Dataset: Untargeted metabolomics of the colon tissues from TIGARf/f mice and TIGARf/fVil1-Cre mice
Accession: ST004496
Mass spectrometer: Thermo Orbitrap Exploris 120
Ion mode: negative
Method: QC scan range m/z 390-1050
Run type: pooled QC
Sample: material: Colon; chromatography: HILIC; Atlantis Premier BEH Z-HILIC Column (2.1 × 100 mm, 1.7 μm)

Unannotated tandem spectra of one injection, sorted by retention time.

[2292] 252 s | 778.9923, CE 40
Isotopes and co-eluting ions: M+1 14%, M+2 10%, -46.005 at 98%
203.087(100)
202.079(92)
201.072(42)
59.014(5)
246.981(5)
203.052(4)
178.810(3)
503.693(3)
341.329(3)
163.128(3)
90.097(3)
539.037(3)
737.860(3)
312.355(3)

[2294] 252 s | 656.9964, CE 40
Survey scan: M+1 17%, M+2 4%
203.087(100)
202.079(97)
246.982(44)
201.072(42)
141.017(31)
328.985(29)
59.014(25)
410.988(19)
121.881(3)
302.252(3)
202.979(3)
634.985(3)
65.975(3)
410.918(3)

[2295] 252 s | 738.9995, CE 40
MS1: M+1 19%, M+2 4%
203.087(100)
202.079(86)
201.072(47)
246.982(36)
410.986(25)
141.017(25)
59.014(21)
328.985(19)
606.922(4)
359.173(3)
699.998(3)
70.085(3)

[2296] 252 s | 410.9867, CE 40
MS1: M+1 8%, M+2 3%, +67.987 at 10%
203.087(100)
202.079(93)
201.072(40)
59.014(28)
246.981(22)
141.017(20)
328.987(4)
202.056(2)

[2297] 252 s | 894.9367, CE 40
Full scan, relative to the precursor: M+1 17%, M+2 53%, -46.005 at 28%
203.087(100)
202.079(84)
201.072(44)
61.988(6)
471.772(3)
59.014(3)
202.980(3)
138.975(3)
776.734(3)
589.927(3)
135.930(3)

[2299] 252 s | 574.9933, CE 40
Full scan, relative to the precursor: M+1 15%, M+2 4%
202.079(100)
203.087(97)
201.071(46)
246.981(31)
59.014(26)
328.983(26)
141.017(22)
164.978(4)
58.894(3)
268.030(3)
241.003(3)
331.153(3)
131.012(3)

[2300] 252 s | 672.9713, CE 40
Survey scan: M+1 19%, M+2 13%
202.079(100)
203.087(97)
201.072(39)
246.981(24)
141.017(18)
328.984(18)
59.014(16)
410.986(9)
219.081(3)
503.950(3)
166.107(3)
593.858(3)
154.005(3)
368.402(3)

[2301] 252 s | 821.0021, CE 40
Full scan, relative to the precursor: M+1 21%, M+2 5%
203.087(100)
202.079(82)
201.072(35)
246.981(32)
410.987(24)
141.017(16)
59.014(13)
328.986(11)
492.997(4)
202.978(4)
283.899(4)
179.795(4)
574.996(3)
90.065(3)

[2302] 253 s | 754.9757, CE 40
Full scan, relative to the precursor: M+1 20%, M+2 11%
203.087(100)
202.079(92)
201.071(41)
246.982(26)
141.017(15)
410.988(15)
328.984(11)
59.014(11)
244.113(3)
238.905(3)

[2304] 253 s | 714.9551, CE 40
203.087(100)
202.079(89)
201.071(42)
141.017(25)
59.014(21)
222.937(17)
386.944(14)
116.973(9)
304.939(7)
305.024(7)
223.020(4)
387.029(3)
219.081(3)
202.977(3)

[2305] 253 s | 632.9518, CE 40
203.087(100)
202.079(98)
141.017(88)
59.014(59)
201.071(41)
222.937(18)
305.024(18)
223.021(14)
304.941(12)
116.973(12)
386.942(10)
606.906(4)
84.952(3)
85.107(3)

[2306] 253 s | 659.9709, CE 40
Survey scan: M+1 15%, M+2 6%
203.087(100)
202.079(96)
201.071(39)
61.988(17)
331.958(12)
249.956(8)
143.991(7)
413.959(4)
626.302(4)
59.014(3)
202.979(3)
219.081(3)
246.981(3)
320.226(3)

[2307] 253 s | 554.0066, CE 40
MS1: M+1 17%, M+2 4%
203.087(100)
202.079(97)
201.072(41)
61.989(18)
143.992(14)
247.039(3)
202.056(2)

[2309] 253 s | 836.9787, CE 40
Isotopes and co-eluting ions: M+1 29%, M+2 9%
203.087(100)
202.079(97)
201.072(48)
246.982(22)
141.017(14)
59.014(11)
410.988(11)
328.986(9)
61.988(4)
439.230(3)
492.995(3)

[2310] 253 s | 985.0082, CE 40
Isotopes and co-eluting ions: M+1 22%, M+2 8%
203.088(100)
202.079(91)
201.072(36)
246.982(27)
141.017(19)
410.989(12)
59.014(9)
328.985(8)
492.990(7)
574.990(6)
61.989(5)
51.977(3)
219.081(3)
125.153(3)

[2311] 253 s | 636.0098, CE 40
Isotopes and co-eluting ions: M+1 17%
202.079(100)
203.087(92)
201.071(47)
61.988(18)
143.992(12)
202.979(4)
620.186(3)
96.134(3)

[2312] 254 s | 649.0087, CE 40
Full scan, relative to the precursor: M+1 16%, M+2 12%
203.087(100)
202.079(93)
201.071(46)
141.018(14)
59.014(11)
621.096(3)
117.149(3)
116.974(3)

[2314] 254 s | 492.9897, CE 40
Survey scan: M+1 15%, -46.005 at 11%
203.087(100)
202.079(99)
201.072(40)
141.017(29)
246.982(28)
59.014(28)
328.984(22)
211.000(3)
80.914(3)

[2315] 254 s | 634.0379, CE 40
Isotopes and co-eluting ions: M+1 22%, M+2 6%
203.087(100)
202.079(89)
201.071(50)
141.017(29)
59.014(25)
142.021(9)
223.021(6)
413.812(3)
61.031(3)

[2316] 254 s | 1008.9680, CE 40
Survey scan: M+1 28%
203.087(100)
202.079(82)
201.072(41)
352.945(19)
270.944(14)
188.940(11)
598.952(10)
680.958(5)
434.949(5)
141.018(5)
516.951(4)
59.014(4)
634.920(3)
206.951(3)

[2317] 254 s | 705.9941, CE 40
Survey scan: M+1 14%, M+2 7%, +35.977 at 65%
203.087(100)
202.079(77)
201.072(43)
246.982(16)
141.017(10)
59.014(9)
328.986(8)
377.981(5)
438.024(4)
410.987(4)
108.013(3)
202.979(3)
392.271(3)
274.267(3)

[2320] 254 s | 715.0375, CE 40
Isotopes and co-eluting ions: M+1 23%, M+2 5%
141.017(100)
59.014(72)
203.087(54)
202.079(51)
305.023(28)
201.071(21)
223.020(18)
387.026(11)
222.937(9)
116.973(5)
304.941(4)
386.946(3)
403.814(2)
404.281(2)

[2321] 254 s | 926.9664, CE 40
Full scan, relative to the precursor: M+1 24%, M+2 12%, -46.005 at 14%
202.079(100)
203.087(94)
201.072(44)
270.942(20)
352.945(19)
188.939(17)
59.014(13)
516.953(10)
141.017(8)
598.953(8)
434.946(6)
400.863(6)
680.959(5)
487.349(3)

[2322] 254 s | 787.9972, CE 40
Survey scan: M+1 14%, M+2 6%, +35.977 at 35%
203.088(100)
202.079(92)
201.072(47)
246.981(18)
141.017(11)
59.014(9)
328.985(7)
410.987(5)
459.986(5)
377.979(4)
66.028(3)
301.883(3)
221.990(3)

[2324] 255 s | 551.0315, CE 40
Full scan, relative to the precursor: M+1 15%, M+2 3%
203.087(100)
202.079(94)
141.017(66)
59.014(58)
201.071(45)
142.020(26)
60.017(10)
223.020(7)
305.025(6)
306.026(6)
224.024(4)
380.125(3)
58.082(3)
56.048(3)

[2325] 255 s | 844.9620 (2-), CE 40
203.087(100)
202.079(88)
201.071(50)
59.014(16)
270.943(12)
352.945(10)
141.017(10)
598.955(8)
188.939(6)
400.869(4)
434.949(4)
61.988(3)
53.056(3)
132.225(3)

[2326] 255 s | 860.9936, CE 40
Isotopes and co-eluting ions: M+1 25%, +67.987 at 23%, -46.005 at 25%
202.079(100)
203.087(96)
201.072(42)
246.981(15)
141.017(14)
59.014(11)
286.972(6)
204.970(6)
410.986(6)
328.980(3)
285.837(3)
122.057(3)
666.079(3)
606.959(3)

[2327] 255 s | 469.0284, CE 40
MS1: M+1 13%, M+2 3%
203.087(100)
202.079(83)
59.014(78)
141.017(67)
201.072(52)
142.021(25)
60.017(13)
224.024(7)
223.020(5)
198.852(3)
418.261(3)
224.113(3)
173.897(3)
99.085(3)

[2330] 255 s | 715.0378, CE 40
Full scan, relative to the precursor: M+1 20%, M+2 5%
203.087(100)
202.079(87)
141.017(72)
59.014(56)
201.072(40)
142.021(18)
306.026(14)
305.024(13)
223.021(9)
224.023(5)
60.017(5)
388.028(5)
387.025(4)
175.025(3)

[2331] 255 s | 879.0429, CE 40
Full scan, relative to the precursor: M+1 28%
203.087(100)
202.079(93)
141.017(60)
201.072(42)
59.014(41)
305.024(18)
387.026(16)
222.938(11)
223.021(10)
304.939(6)
116.973(6)
386.945(5)
469.027(4)
550.950(4)

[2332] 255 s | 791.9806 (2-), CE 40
203.087(100)
202.079(98)
201.072(45)
59.014(23)
141.017(15)
376.907(5)
569.412(4)
472.359(3)
219.084(3)
71.429(3)
73.025(3)
95.647(3)
94.802(3)
56.188(3)

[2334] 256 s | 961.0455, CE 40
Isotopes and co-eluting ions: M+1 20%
203.087(100)
202.079(96)
201.071(46)
141.017(18)
59.014(11)
116.973(4)
304.942(4)
222.938(4)
61.989(3)
491.951(3)
832.297(3)
491.108(3)
85.094(3)
618.745(3)

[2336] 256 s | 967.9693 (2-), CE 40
203.087(100)
202.079(84)
201.071(47)
141.017(9)
59.014(9)
219.082(3)
106.831(3)
269.720(3)
121.860(3)
144.418(3)
58.878(3)
447.277(3)
177.864(2)
61.931(2)

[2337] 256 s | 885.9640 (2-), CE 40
203.087(100)
202.079(89)
201.072(41)
59.014(12)
141.017(11)
1728.647(4)
1401.105(3)
95.321(3)
978.483(3)
466.554(3)
82.688(3)
203.052(3)
112.295(3)
606.954(3)

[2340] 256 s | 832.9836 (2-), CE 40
203.087(100)
202.079(100)
201.071(49)
59.014(13)
141.017(6)
202.978(4)
53.405(4)
236.607(4)
1434.481(3)
73.122(3)
79.465(3)
339.685(3)

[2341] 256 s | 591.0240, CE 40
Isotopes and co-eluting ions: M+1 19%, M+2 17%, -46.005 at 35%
202.079(100)
203.088(97)
201.071(53)
141.017(23)
59.014(19)
328.983(5)
246.982(4)
354.654(3)
75.106(3)
184.008(3)

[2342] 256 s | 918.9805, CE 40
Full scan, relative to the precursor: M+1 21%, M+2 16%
202.079(100)
203.087(99)
201.071(51)
246.982(16)
59.014(11)
141.018(9)
328.986(8)
410.988(7)
219.083(4)
136.056(3)
66.913(3)

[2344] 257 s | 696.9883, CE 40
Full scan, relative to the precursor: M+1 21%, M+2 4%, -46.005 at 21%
203.087(100)
202.079(83)
201.072(39)
246.982(13)
59.014(12)
141.017(10)
410.990(6)
204.971(6)
328.986(5)
368.977(5)
202.976(4)
219.083(3)
460.164(3)
416.034(3)

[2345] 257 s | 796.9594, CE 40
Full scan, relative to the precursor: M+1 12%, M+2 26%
203.087(100)
202.079(87)
201.071(43)
59.014(12)
222.937(12)
386.943(9)
116.973(9)
141.018(9)
304.941(6)
219.080(4)
188.895(3)
642.580(3)

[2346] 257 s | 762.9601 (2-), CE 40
203.087(100)
202.079(96)
201.072(44)
270.944(8)
352.945(6)
188.941(4)
516.952(4)
290.706(3)
141.018(3)
61.989(3)
1409.063(3)
606.982(3)
109.261(3)
270.665(3)

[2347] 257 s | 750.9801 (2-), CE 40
203.087(100)
202.079(87)
201.072(38)
59.014(6)
269.738(3)
884.617(3)
389.468(3)
390.328(3)
176.936(3)
234.058(2)
141.018(2)
83.241(2)

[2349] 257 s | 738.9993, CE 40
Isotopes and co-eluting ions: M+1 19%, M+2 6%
246.981(100)
203.087(75)
141.017(70)
202.079(66)
410.987(50)
328.985(46)
59.014(43)
201.072(37)
247.014(4)
492.993(3)
182.989(3)
103.869(2)
244.893(2)

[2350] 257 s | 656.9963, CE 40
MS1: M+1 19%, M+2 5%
246.981(100)
203.087(96)
202.079(96)
328.984(81)
59.014(72)
141.017(69)
201.071(45)
410.987(35)
202.056(5)
182.989(5)
203.050(3)
219.081(3)
203.024(3)

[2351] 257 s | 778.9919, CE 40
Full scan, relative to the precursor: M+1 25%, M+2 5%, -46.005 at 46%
203.087(100)
202.079(91)
201.072(42)
246.982(14)
141.017(10)
59.014(8)
204.971(6)
410.987(5)
328.981(3)
286.975(3)
450.980(3)
173.120(3)
535.523(3)
270.944(3)

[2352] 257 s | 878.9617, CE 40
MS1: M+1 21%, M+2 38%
203.087(100)
202.079(93)
201.071(44)
116.973(8)
304.942(7)
59.014(7)
222.938(7)
202.055(6)
61.989(6)
141.017(6)
386.945(4)
593.341(3)
824.342(3)
856.096(3)

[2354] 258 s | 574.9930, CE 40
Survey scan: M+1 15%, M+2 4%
203.087(100)
202.079(85)
246.982(43)
201.072(38)
141.017(33)
328.985(32)
59.014(30)
410.987(5)
247.014(4)
349.282(2)
306.107(2)

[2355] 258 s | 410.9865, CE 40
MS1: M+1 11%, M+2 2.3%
202.079(100)
203.087(98)
59.014(42)
201.072(40)
246.982(30)
141.017(27)
202.103(5)
328.986(5)
202.978(3)
237.102(3)

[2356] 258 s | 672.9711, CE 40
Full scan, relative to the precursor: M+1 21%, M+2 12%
203.087(100)
202.079(93)
201.071(45)
246.981(22)
141.017(20)
328.985(17)
59.014(16)
410.988(9)
222.939(4)
219.080(4)
203.052(3)

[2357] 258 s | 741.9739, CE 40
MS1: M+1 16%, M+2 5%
203.087(100)
202.079(90)
201.072(44)
61.988(17)
331.959(12)
249.956(6)
143.991(5)
413.968(4)
203.051(4)
606.889(3)
351.229(3)
246.985(3)
59.014(3)
521.302(3)

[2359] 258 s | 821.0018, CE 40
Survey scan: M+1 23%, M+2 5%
203.087(100)
202.079(76)
246.981(48)
201.071(45)
410.986(24)
141.017(24)
59.014(14)
328.986(11)
492.989(7)
527.067(3)
607.551(2)
262.123(2)
92.113(2)

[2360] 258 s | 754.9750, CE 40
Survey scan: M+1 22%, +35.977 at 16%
203.087(100)
202.079(96)
201.071(48)
246.981(31)
141.017(17)
410.986(16)
59.014(15)
328.986(13)
212.156(3)
410.925(3)

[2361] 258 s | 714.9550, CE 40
203.087(100)
202.079(90)
201.072(49)
141.017(32)
59.014(21)
222.937(18)
116.973(13)
386.944(12)
304.940(8)
305.025(7)
223.019(4)
202.978(3)
334.773(3)
201.849(3)

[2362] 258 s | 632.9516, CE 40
203.087(100)
202.079(98)
141.017(78)
201.072(50)
59.014(49)
116.973(16)
222.937(14)
305.024(11)
304.941(10)
223.020(10)
386.943(8)
201.050(3)
545.152(3)
132.973(3)

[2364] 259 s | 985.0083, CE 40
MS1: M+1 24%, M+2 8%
203.087(100)
202.079(85)
201.071(42)
246.982(5)
59.014(4)
61.988(4)
410.986(3)
141.017(3)
219.082(3)
328.984(3)
328.900(2)
492.994(2)
524.698(2)
451.060(2)

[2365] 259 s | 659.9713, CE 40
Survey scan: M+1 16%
203.087(100)
202.079(93)
201.071(45)
61.988(14)
331.961(8)
143.991(4)
249.956(4)
413.959(3)
537.656(2)
75.900(2)
69.973(2)
71.994(2)

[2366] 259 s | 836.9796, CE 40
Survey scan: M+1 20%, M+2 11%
203.087(100)
202.079(91)
201.072(37)
246.981(9)
410.987(7)
141.017(7)
328.986(5)
59.014(3)
61.989(3)
219.082(3)
203.053(3)
202.978(2)
813.956(2)
209.107(2)

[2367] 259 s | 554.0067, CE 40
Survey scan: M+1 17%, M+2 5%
203.087(100)
202.079(88)
201.072(41)
61.988(13)
143.992(8)
307.917(2)
452.359(2)
200.981(2)
282.853(2)
219.082(2)
87.918(2)
202.979(2)
102.991(2)
254.753(2)

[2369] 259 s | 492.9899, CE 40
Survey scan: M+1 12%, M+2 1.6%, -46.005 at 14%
203.087(100)
202.079(96)
201.072(48)
59.014(15)
246.982(14)
141.017(10)
328.985(9)
219.082(4)
363.268(2)

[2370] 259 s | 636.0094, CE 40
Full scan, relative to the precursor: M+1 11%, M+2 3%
203.087(100)
202.079(92)
201.072(44)
61.988(16)
143.992(10)
202.978(4)
219.083(3)
307.916(3)
119.947(2)
541.149(2)
618.257(2)
435.510(2)

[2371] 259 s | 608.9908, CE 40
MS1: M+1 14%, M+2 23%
203.087(100)
202.079(86)
201.071(39)
116.973(8)
219.081(4)
202.978(3)
141.018(3)
84.063(2)
606.920(2)
59.014(2)
259.122(2)
273.738(2)
383.428(2)
290.984(2)

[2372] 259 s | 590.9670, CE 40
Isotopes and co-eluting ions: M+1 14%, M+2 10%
203.087(100)
202.079(94)
201.072(48)
59.014(11)
141.018(11)
246.982(7)
328.985(7)
202.978(3)
89.916(2)
202.057(2)
76.936(2)
163.846(2)

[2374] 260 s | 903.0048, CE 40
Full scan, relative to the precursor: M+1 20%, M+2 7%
202.079(100)
203.087(99)
201.072(43)
246.981(12)
410.987(7)
141.017(7)
59.014(6)
328.986(5)
61.988(4)
202.978(4)
495.362(2)
153.183(2)
723.398(2)
82.027(2)

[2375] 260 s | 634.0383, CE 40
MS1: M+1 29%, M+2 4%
203.087(100)
202.079(88)
201.071(43)
141.017(5)
59.014(4)
219.083(3)
64.966(2)
202.979(2)
307.770(2)

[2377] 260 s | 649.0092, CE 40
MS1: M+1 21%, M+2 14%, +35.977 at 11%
203.087(100)
202.079(88)
201.071(38)
141.017(8)
59.014(7)
116.973(3)
222.937(3)
304.940(3)
202.976(3)
606.952(2)
386.941(2)
61.989(2)
305.023(2)

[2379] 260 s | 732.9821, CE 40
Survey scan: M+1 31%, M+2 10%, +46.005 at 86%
203.087(100)
202.079(91)
201.072(46)
240.965(7)
132.982(6)
322.968(4)
404.971(3)
202.978(3)
486.974(2)
202.058(2)
179.195(2)
161.057(2)
72.025(1)

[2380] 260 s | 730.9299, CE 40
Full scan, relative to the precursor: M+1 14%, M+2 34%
203.087(100)
202.079(89)
201.072(40)
386.939(4)
59.014(3)
222.936(3)
219.082(3)
141.017(3)
116.973(2)
304.941(2)
202.980(2)
152.836(2)
202.058(2)
201.989(2)

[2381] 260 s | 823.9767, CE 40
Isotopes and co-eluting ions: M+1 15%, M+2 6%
203.087(100)
202.079(87)
201.072(38)
61.989(6)
249.957(4)
202.977(3)
143.991(2)
203.123(2)
219.080(2)
413.963(2)
331.961(2)
91.098(2)
178.001(2)

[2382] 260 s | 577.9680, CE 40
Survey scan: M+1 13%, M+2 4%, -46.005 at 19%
203.087(100)
202.079(91)
201.072(45)
61.989(11)
331.960(6)
143.993(3)
249.958(3)
202.979(3)
202.059(1)

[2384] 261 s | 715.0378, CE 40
203.087(100)
202.079(97)
201.071(40)
141.017(11)
222.937(9)
59.014(8)
116.973(7)
304.940(7)
386.942(6)
305.023(5)
202.979(3)
61.988(2)
223.019(2)
189.956(2)

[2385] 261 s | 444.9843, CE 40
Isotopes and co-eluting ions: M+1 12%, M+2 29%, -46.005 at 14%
203.087(100)
202.079(99)
201.072(45)
116.973(6)
202.977(4)
219.083(2)
202.057(2)
202.863(2)
236.132(2)

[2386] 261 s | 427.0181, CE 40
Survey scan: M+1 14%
203.087(100)
202.079(94)
201.071(39)
59.014(13)
141.017(11)
202.978(4)
219.083(3)
149.918(2)
65.896(2)
292.354(2)
246.978(2)

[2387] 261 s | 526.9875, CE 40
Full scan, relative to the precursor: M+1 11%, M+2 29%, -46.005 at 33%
203.087(100)
202.079(94)
201.071(44)
116.973(7)
59.014(2)
202.053(2)
179.846(2)
471.767(2)
284.076(2)
61.006(2)

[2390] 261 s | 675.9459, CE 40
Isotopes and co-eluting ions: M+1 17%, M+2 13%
203.087(100)
202.079(94)
201.072(43)
61.989(12)
202.103(5)
331.962(4)
249.956(4)
143.991(4)
65.058(3)
203.052(3)
84.880(3)

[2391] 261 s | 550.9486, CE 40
203.087(100)
202.079(97)
141.017(50)
201.072(44)
59.014(43)
223.021(10)
304.942(8)
222.937(6)
116.973(5)
202.979(4)
305.025(4)
388.837(3)
66.010(3)

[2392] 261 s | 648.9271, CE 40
203.087(100)
202.079(95)
201.071(49)
141.017(11)
59.014(9)
222.936(6)
202.978(5)
203.061(4)
116.973(4)
203.053(3)
304.941(3)
305.021(3)
153.902(3)

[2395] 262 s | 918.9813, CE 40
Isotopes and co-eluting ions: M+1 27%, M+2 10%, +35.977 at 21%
202.079(100)
203.087(95)
201.072(46)
246.982(9)
141.017(8)
61.988(6)
410.987(6)
317.932(5)
59.014(4)
328.988(4)
374.983(4)
492.993(4)
692.712(3)
134.016(3)

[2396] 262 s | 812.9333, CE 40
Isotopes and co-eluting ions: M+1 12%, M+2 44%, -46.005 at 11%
203.087(100)
202.079(93)
201.072(39)
222.938(4)
61.989(4)
219.081(3)
141.018(3)
202.979(3)
575.972(3)
724.243(3)
60.047(3)

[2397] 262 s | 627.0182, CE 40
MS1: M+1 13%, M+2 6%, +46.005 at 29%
203.087(100)
202.079(94)
201.071(32)
217.004(11)
299.006(4)
59.014(3)
169.896(3)
91.867(3)
202.979(3)
146.114(3)
355.401(3)

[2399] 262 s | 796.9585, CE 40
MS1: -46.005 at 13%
203.087(100)
202.079(93)
201.071(38)
222.937(9)
116.973(8)
386.943(6)
304.940(5)
61.989(5)
246.980(4)
141.017(4)
428.191(3)
77.892(3)

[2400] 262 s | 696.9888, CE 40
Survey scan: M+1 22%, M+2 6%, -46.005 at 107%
203.087(100)
202.079(91)
201.072(45)
246.981(9)
141.018(5)
204.970(3)
160.129(3)
85.885(3)
76.111(3)
202.055(2)

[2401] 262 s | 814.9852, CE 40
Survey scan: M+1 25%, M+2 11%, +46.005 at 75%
203.087(100)
202.079(78)
201.072(47)
240.965(7)
132.983(6)
404.972(4)
322.970(4)
486.971(3)
202.978(3)
219.081(3)
203.052(3)
294.260(3)
351.897(2)
473.136(2)

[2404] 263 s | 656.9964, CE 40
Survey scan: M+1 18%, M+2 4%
203.087(100)
202.079(96)
201.071(49)
246.982(44)
328.984(35)
141.017(27)
59.014(25)
410.985(23)
203.033(4)
406.753(3)
55.077(3)

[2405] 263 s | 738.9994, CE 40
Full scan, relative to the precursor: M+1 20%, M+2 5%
203.087(100)
202.079(88)
201.072(47)
246.982(43)
141.017(27)
410.987(22)
328.985(19)
59.014(19)
219.083(3)
734.672(3)
140.049(3)
482.950(3)
152.889(3)

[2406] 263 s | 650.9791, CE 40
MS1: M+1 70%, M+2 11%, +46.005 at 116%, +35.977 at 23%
203.087(100)
202.079(90)
201.072(41)
240.964(11)
132.982(10)
322.970(7)
404.972(5)
69.960(3)
219.081(3)

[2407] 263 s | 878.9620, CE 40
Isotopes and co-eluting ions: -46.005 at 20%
203.087(100)
202.079(88)
201.072(43)
61.989(10)
222.937(5)
202.978(5)
116.973(4)
606.958(4)
436.924(3)
59.916(3)

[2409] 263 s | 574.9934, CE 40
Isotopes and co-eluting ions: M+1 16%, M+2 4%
202.079(100)
203.087(93)
201.071(40)
246.982(24)
328.986(20)
141.017(19)
59.014(18)
51.036(3)
405.864(3)
105.981(3)
52.016(3)
158.052(2)

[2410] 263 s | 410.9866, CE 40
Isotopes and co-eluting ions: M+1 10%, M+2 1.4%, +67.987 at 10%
202.079(100)
203.087(100)
201.071(48)
246.982(27)
59.014(25)
141.017(23)
203.052(3)
59.972(3)
190.953(3)

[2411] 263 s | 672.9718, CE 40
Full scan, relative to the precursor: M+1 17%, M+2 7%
202.079(100)
203.087(100)
201.071(50)
246.981(19)
59.014(17)
141.017(16)
328.985(9)
410.988(8)
222.940(3)
347.113(3)
75.105(3)
219.080(3)
219.053(3)

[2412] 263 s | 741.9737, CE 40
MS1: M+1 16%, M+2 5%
203.087(100)
202.079(87)
201.071(43)
61.988(16)
331.960(6)
413.962(4)
143.993(3)
246.984(3)
249.957(3)
387.427(3)

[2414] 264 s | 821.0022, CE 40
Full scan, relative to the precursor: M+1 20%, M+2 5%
203.087(100)
202.079(93)
201.072(47)
246.980(34)
410.987(18)
141.017(16)
328.985(12)
59.014(11)
61.988(6)
237.727(4)
455.689(4)
273.738(4)
212.908(3)
114.927(3)

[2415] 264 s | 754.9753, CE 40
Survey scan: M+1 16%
203.087(100)
202.079(85)
201.071(40)
246.980(21)
141.017(16)
410.987(13)
328.985(13)
59.014(10)
222.938(4)
202.976(4)
66.044(4)
572.602(3)
61.024(3)
69.040(3)
